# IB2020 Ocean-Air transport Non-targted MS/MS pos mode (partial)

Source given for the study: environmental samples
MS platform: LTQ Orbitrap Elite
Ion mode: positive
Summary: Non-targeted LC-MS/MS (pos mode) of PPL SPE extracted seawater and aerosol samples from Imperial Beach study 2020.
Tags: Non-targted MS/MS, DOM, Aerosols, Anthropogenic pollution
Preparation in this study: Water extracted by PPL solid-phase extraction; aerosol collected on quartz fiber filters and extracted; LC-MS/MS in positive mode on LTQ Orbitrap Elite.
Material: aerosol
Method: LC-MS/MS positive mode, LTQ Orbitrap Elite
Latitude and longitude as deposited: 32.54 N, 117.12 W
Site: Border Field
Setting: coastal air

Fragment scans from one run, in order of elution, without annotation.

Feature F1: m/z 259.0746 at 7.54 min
258.0414:4 258.1246:1 258.2208:15 259.0528:77 259.0742:100 259.0947:8 259.1133:4 259.1299:12 259.1704:4 259.2193:11

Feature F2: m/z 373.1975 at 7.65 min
235.0938:1 327.2167:1 355.1838:1 355.2618:5 373.1941:100

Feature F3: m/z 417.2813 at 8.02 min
416.2692:13 416.3097:1 417.2815:100

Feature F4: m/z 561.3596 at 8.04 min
214.2521:5 561.3586:100

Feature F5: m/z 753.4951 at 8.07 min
753.4945:100 753.6130:3 753.6627:3

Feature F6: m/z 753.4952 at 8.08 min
753.4948:100

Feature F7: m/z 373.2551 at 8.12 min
195.0648:2 373.2547:100

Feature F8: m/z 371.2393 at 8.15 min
371.2058:9 371.2397:100

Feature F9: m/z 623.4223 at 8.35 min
622.4192:54 623.4220:100

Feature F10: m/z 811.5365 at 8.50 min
811.5358:100

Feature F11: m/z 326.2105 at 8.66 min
325.0056:4 325.0925:8 326.0109:6 326.1104:20 326.2108:100 326.2826:11

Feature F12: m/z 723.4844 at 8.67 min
723.4845:100

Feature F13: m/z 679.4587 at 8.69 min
679.4585:100

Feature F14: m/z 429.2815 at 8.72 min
429.2811:100

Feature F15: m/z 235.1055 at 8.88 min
111.0533:18 151.0387:47 152.0420:2 235.1057:100

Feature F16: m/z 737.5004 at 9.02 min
737.4997:100

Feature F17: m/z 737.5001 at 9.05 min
737.5003:100

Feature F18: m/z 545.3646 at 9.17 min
503.3172:1 545.3653:100

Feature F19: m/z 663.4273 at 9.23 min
663.4271:100

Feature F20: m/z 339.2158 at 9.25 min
123.1167:32 127.0752:36 195.1378:43 229.1584:43 261.1846:62 271.1690:57 289.1796:68 303.1951:34 321.2057:100 339.2184:52

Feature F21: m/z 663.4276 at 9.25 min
317.2084:1 663.4269:100

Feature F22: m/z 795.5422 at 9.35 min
795.5410:100 795.6699:3 795.7231:4

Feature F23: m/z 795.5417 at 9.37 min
795.5419:100

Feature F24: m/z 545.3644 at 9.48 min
545.3644:100

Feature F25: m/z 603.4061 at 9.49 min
561.3578:1 603.4066:100

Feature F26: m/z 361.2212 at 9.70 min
91.0541:39 109.1007:39 121.1009:48 123.1164:44 135.1162:48 268.2995:46 269.3025:46 343.2627:100

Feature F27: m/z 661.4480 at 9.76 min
619.3995:1 661.4488:100

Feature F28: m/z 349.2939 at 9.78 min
348.0924:51 349.0063:100 349.0880:92 349.1828:70 349.2267:24 349.2649:40 349.3535:19

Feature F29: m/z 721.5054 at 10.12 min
721.5053:100 721.6635:3

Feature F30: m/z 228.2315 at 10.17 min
60.0450:1 228.2314:100
